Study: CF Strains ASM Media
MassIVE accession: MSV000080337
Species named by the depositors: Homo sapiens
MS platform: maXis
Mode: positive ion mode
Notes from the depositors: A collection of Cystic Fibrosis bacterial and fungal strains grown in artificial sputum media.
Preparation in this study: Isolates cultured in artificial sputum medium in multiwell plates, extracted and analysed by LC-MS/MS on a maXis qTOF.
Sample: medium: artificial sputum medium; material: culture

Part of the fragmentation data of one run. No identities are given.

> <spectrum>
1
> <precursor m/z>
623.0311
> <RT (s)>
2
"Peak m/z","intensity"
"393.9663","0.20"
"413.9726","0.18"
"415.9737","0.16"
"455.9852","0.20"
"475.9950","0.28"
"477.9879","0.39"
"540.0062","1.00"
"541.0078","0.15"
"558.0142","0.35"
"623.0307","0.81"
//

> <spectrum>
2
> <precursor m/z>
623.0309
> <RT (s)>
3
"Peak m/z","intensity"
"125.9912","0.10"
"393.9687","0.23"
"413.9769","0.12"
"415.9697","0.18"
"475.9941","0.14"
"477.9905","0.32"
"540.0058","1.00"
"541.0096","0.10"
"558.0166","0.23"
"623.0311","0.79"
//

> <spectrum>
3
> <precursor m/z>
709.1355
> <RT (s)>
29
"Peak m/z","intensity"
"88.1114","0.14"
"540.0149","0.11"
"585.9250","0.06"
"622.0264","1.00"
"623.0232","0.13"
"624.0309","0.05"
//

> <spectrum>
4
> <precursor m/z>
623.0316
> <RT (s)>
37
"Peak m/z","intensity"
"393.9698","0.12"
"413.9768","0.11"
"415.9739","0.12"
"455.9843","0.17"
"475.9951","0.13"
"477.9888","0.39"
"540.0059","0.67"
"541.0104","0.11"
"558.0158","0.22"
"623.0303","1.00"
//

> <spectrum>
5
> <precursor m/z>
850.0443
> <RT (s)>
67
"Peak m/z","intensity"
"227.0315","0.08"
"295.0982","0.08"
"403.3820","0.12"
"520.8548","0.11"
"602.9019","0.10"
"644.0139","0.10"
"789.7994","0.10"
"808.0010","1.00"
"808.9997","0.24"
"809.9852","0.08"
//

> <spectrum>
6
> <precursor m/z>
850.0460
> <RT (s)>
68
"Peak m/z","intensity"
"233.0781","0.11"
"367.9143","0.08"
"503.9587","0.10"
"511.0342","0.08"
"675.9703","0.09"
"690.5660","0.10"
"807.9999","1.00"
"808.1272","0.10"
"809.0048","0.35"
"810.0047","0.10"
//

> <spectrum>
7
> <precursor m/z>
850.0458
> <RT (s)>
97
"Peak m/z","intensity"
"233.0812","0.17"
"321.0659","0.12"
"476.8229","0.11"
"672.1464","0.13"
"724.8207","0.11"
"757.6756","0.12"
"807.9983","1.00"
"809.0078","0.42"
"809.1741","0.11"
"850.0368","0.11"
//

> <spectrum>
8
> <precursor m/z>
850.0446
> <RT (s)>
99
"Peak m/z","intensity"
"224.8934","0.15"
"480.8552","0.09"
"570.8472","0.09"
"571.9069","0.11"
"617.5599","0.10"
"808.0007","1.00"
"809.0012","0.19"
"809.1174","0.12"
"810.9760","0.09"
"850.0341","0.12"
//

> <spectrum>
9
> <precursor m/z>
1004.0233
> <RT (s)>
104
"Peak m/z","intensity"
"221.0819","0.11"
"436.9051","0.12"
"440.9490","0.12"
"644.0088","0.13"
"645.0030","0.10"
"675.8926","0.12"
"728.8235","0.10"
"831.6807","0.10"
"836.9746","0.14"
"943.9871","1.00"
//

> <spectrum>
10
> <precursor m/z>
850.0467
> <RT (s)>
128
"Peak m/z","intensity"
"165.0290","0.10"
"234.9666","0.11"
"449.9948","0.08"
"458.6510","0.08"
"510.9265","0.09"
"668.8570","0.08"
"696.0410","0.10"
"807.9968","1.00"
"809.0040","0.37"
"850.0374","0.10"
//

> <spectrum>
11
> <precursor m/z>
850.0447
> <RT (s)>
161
"Peak m/z","intensity"
"135.1315","0.09"
"188.9574","0.11"
"336.0107","0.12"
"394.0703","0.09"
"520.2610","0.09"
"591.1917","0.10"
"739.2778","0.09"
"807.9981","1.00"
"808.9996","0.20"
"809.1582","0.08"
//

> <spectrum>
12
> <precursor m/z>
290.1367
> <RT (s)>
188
"Peak m/z","intensity"
"84.9595","0.16"
"159.0683","0.36"
"160.0723","0.26"
"163.0254","0.18"
"172.0794","0.42"
"184.0744","0.24"
"188.0715","0.24"
"244.1340","1.00"
"245.1324","0.24"
"258.2224","0.16"
//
